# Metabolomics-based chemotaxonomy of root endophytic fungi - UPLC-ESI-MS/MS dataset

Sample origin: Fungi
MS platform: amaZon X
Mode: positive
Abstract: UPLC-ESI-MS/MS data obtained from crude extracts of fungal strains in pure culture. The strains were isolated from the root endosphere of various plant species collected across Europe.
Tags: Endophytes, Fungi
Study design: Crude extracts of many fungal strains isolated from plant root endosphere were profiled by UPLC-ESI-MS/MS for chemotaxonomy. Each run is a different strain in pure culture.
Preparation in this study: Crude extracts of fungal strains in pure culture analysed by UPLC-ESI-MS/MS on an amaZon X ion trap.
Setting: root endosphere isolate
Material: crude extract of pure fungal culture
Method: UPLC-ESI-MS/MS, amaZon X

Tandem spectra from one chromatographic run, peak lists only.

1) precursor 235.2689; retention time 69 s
top, >50%: [189.0847 191.0634 217.1025 159.0985]
high, 20-50%: [215.0663 190.0199 219.0737 205.0330 185.1297 175.0728 173.0257]
mid, 5-20%: [177.1655 161.1967 143.9791 147.0236 219.9288 193.8911 203.0615 215.8879 176.0170 207.9915 207.2114 228.7487 193.0413 157.9572 105.0843]

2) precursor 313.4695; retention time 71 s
top, >50%: [257.2435 239.1283 293.9755 253.0787 252.0675 271.0901 296.9679]
high, 20-50%: [295.0765 267.2147 137.1779 111.0812 285.3397 281.1698 296.3575 278.1169 278.3084 280.9640 268.9592 221.2392 266.1344 297.3188 236.9935 259.0532 157.0968 296.0263 292.0254 268.1306 295.8256]

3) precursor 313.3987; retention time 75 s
top, >50%: [236.0651 294.1333 257.1732 123.1161 239.9893 268.1437 188.1059 249.0080 296.2793]
high, 20-50%: [239.1354 258.2039 219.9561 308.2408 187.1152 189.1750 295.2668 295.1026 266.8655 233.0531 221.0290 135.1045 271.9907 193.1182 223.9839 103.1312]

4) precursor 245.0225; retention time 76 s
top, >50%: [226.0952 120.1288 217.1396 173.0181]
high, 20-50%: [119.9128 227.0820 221.8597 215.1176 135.1053 224.9861 219.9883 207.2452 198.9456 131.0889 199.1416 147.0618 203.9770 206.9863 201.9839 170.0845 188.1040 172.0544]
mid, 5-20%: [209.0852 184.9472 198.0843]

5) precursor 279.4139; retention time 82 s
top, >50%: [218.9852]
high, 20-50%: [208.1150 180.0845 149.1153 249.9582 260.0051 137.0087 176.9800]
mid, 5-20%: [135.0615 261.1624 233.0322 244.1256 201.0230 260.9287 250.8130 204.9006 220.0055 233.9922 237.9708 151.0586 121.0735 182.0341 104.9631 147.0003 107.0657 230.1903 277.8821 189.9419]

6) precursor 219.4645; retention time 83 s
top, >50%: [190.9327 201.1157 199.0778 217.1001]
high, 20-50%: [163.1111 217.8345 205.9280 194.8655 209.8036 120.0679 173.0214 118.9279 155.1157 190.1155 177.0256]

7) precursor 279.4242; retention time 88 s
top, >50%: [219.0257]
high, 20-50%: [261.2137 149.0356 180.0497 208.0430 243.1190 237.2904]
mid, 5-20%: [260.0428 191.0724 219.9635 249.9727 137.1349 123.1110 237.0522 247.9597 125.1427 135.1268 187.1328 215.0628 139.1382 262.1166 209.1218 121.1345 252.2771 268.8969 269.0899 147.1899 153.0304]

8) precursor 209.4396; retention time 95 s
top, >50%: [191.0426 181.1762]
high, 20-50%: [189.8178 174.9905 192.0591 163.1249 200.0532 135.0061 113.1157 161.0529 150.9043]
mid, 5-20%: [186.9904]

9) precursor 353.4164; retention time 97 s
top, >50%: [307.1255]
mid, 5-20%: [334.1045 335.1212 336.0773 218.9865 308.1019 337.0018 317.0908 285.1332]
low, <5%: [253.0661 325.0564 214.9267 321.1364 237.8585 339.0381 316.6910 331.2479 342.0611 332.8305 314.8348 196.1680 180.1154 215.1343 315.1083]

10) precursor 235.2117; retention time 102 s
top, >50%: [189.0663 191.1181 159.1244 218.9535 189.9621 217.0478 193.0457 206.9730]
high, 20-50%: [173.0606 175.1208 203.0472 185.0932 131.1496 217.9156]
mid, 5-20%: [161.1009 165.0568 177.1252 162.9803 158.0591 187.1122 216.0009 142.9188 119.1486 210.9267 191.8897 215.1157 188.1194 233.0829]

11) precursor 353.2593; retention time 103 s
top, >50%: [307.1008]
high, 20-50%: [334.0595 218.9861]
mid, 5-20%: [335.1567 308.0471 337.0844 285.0341 336.1351 331.7693]
low, <5%: [240.2943 308.1955 338.8697 239.0714 333.2196 193.0518 348.7127 289.9883 278.9290 191.0531 215.0235 317.0716 187.0219 150.0842 334.3447 165.0393 264.0615 273.9905]

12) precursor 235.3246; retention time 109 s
top, >50%: [191.1271 217.0416 189.1280 159.1222 207.0132 175.0880 189.8986 219.0035 173.0341]
high, 20-50%: [203.0240 163.1902 192.9973 131.0652 205.1151 176.1650 192.0368 133.1081 135.0788 187.2385 214.9174 157.9862 203.8777 185.0111 147.1107]
mid, 5-20%: [161.1403 188.0246 165.0987 233.1169]

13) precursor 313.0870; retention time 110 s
top, >50%: [219.0324 293.1559]
high, 20-50%: [294.1422 257.2725 239.0277 279.1934 275.0583 238.2839 308.7062 234.7426 275.9442 194.9959 237.0425 296.1281 255.1016 221.0279 220.0897 261.0844 191.1154 310.3709 237.2584 251.2051 240.2276]
mid, 5-20%: [285.0239 295.1580 250.8836 137.0843 197.0422]

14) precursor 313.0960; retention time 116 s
top, >50%: [219.0422 293.9522 257.1407 123.1137]
high, 20-50%: [237.0268 293.0705 297.8688 253.0671 235.9838 295.1000 279.2293 310.8146 259.0579 294.2033 282.1179 158.9592 257.3035 151.1844 255.2233]
mid, 5-20%: [172.2014 165.0549 308.3187 251.0548 292.0309 291.0546]

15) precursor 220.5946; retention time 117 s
top, >50%: [191.0151 201.0309 208.8449 160.9766 191.8053]
high, 20-50%: [209.7934 124.0218 121.0583 210.9284 176.2121 197.8966]
mid, 5-20%: [218.9658 173.1184 153.1469]

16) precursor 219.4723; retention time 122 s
top, >50%: [191.0551 209.8379 202.9386 199.9290 190.7778 178.9281]
high, 20-50%: [149.1465 119.0216]

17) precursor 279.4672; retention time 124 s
top, >50%: [219.0057]
high, 20-50%: [261.1158 219.9922 208.0720 149.1121]
mid, 5-20%: [180.0985 263.2205 178.0046 243.1098 233.9211 109.0900 204.8748 261.9096 209.1019 201.0569 192.0351 123.1552 177.1169 135.1459 266.9382 239.2728 276.8541 259.8488 264.9484 161.1583 121.1014 187.8945 243.2951]

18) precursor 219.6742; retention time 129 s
top, >50%: [191.0085 121.0634 206.0218 167.9904 175.1685 201.1865 174.0529]
high, 20-50%: [195.9617 163.1513 200.0843]

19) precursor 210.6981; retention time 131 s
top, >50%: [190.9862]
high, 20-50%: [193.8260 163.1143 181.1069 121.0863]
mid, 5-20%: [192.0670 177.0447 149.0265 198.0531 117.1080 135.0501 206.0230 122.1403]

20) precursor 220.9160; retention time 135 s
top, >50%: [191.0834 193.0904 201.1713 135.0953 212.0218]
high, 20-50%: [209.0407 161.1609 209.2555 203.9281 178.9799 156.9902 148.8984 203.1264 128.9937 185.0220]

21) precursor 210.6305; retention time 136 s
top, >50%: [191.0776]
high, 20-50%: [193.0329 173.1155 163.0294 193.9795 133.1588 192.0054]
mid, 5-20%: [105.1405 167.0652 165.0900 149.0857 207.0915 168.8968 135.1629 199.0532]

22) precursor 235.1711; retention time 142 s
top, >50%: [217.0530 219.0150 191.0501 189.0933]
high, 20-50%: [159.0676 207.0459 189.9245 173.1381 215.0923 205.1371 193.0468 121.0858 161.1010]
mid, 5-20%: [163.1475 176.0921 207.8288 175.1142 158.0074 193.9570 219.9482 157.0695 209.9470 165.0202 162.8656 191.9242 121.9925 145.0529 199.2558]

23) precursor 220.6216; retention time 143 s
top, >50%: [191.0154]
high, 20-50%: [107.1154 179.8655 135.0967 205.9594 201.1059 147.0844 137.1469]
mid, 5-20%: [183.1782 212.8557 111.0220]

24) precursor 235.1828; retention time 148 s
top, >50%: [189.0921 217.0045 218.9913 189.9756 191.1109 173.0630]
high, 20-50%: [159.0824 206.9463 204.9797 175.0838 193.9265 157.9727 203.1340]
mid, 5-20%: [176.0794 191.9509 131.0771 129.0691 193.0903 161.1416 135.0723 101.1234 185.1504 213.0392 222.0844 187.2412 215.0237 203.9319 202.8337]

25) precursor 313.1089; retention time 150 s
top, >50%: [219.0103]
high, 20-50%: [296.8337 293.1143 237.0477 123.0744 289.9057 284.2166 310.7745 237.8005 277.1158 295.0737 294.0026]
mid, 5-20%: [257.2316 270.9477 275.0300 281.7701 103.0075 304.8656 274.1643 223.0794 253.8484 284.9503 149.1111 308.8977 236.0163 181.8032 301.2407 296.0645]

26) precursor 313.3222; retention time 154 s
top, >50%: [257.1826 295.1186 293.1655 298.0625 103.0628 123.1006 233.1190 267.1121 282.2097]
high, 20-50%: [151.0217 109.1142 287.1472 208.9280 255.0562 285.2213 254.2258 237.1052 239.1841 247.0555 159.1916 219.9172 294.2628 294.0248 311.2143 258.9975 196.0220 296.8303 248.8663]

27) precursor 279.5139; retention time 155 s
top, >50%: [218.9649]
high, 20-50%: [180.0406 149.0470 219.9562 260.9384 205.0003 260.0861 233.9626 262.1580]
mid, 5-20%: [125.0366 190.9770 195.9772 167.0098 163.1954 145.1628 237.9279 215.0523 242.9067 121.1214 251.8673 264.0653 248.0560 276.8589 243.1952 162.0843 249.1456 135.1335 175.1077]

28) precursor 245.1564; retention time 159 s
top, >50%: [215.0458 217.0959 225.1526 120.0641 198.0169]
high, 20-50%: [227.1090 186.1391 146.9904 226.1270 136.0759 188.0205 206.9445 215.2117 144.0363]
mid, 5-20%: [221.8744 134.9561 197.0698 199.1846 176.0220 216.1536 104.9907 138.0612 189.2406 187.0937 231.0241 161.1152 236.0403]

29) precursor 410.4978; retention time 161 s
top, >50%: [283.1838]
high, 20-50%: [190.0567 162.0906 213.0680 392.8846]
mid, 5-20%: [284.1704 392.0453 393.1316 289.0669 191.0358 390.9064 366.0072 393.3777 392.3111 350.9940 134.1700 365.4333 366.6513 375.3751 365.0617 373.0287 374.0926 363.0219 349.1882 375.0614 248.9276 255.1586 383.0772]

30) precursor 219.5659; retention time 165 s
top, >50%: [206.4442 211.7719 199.3059]
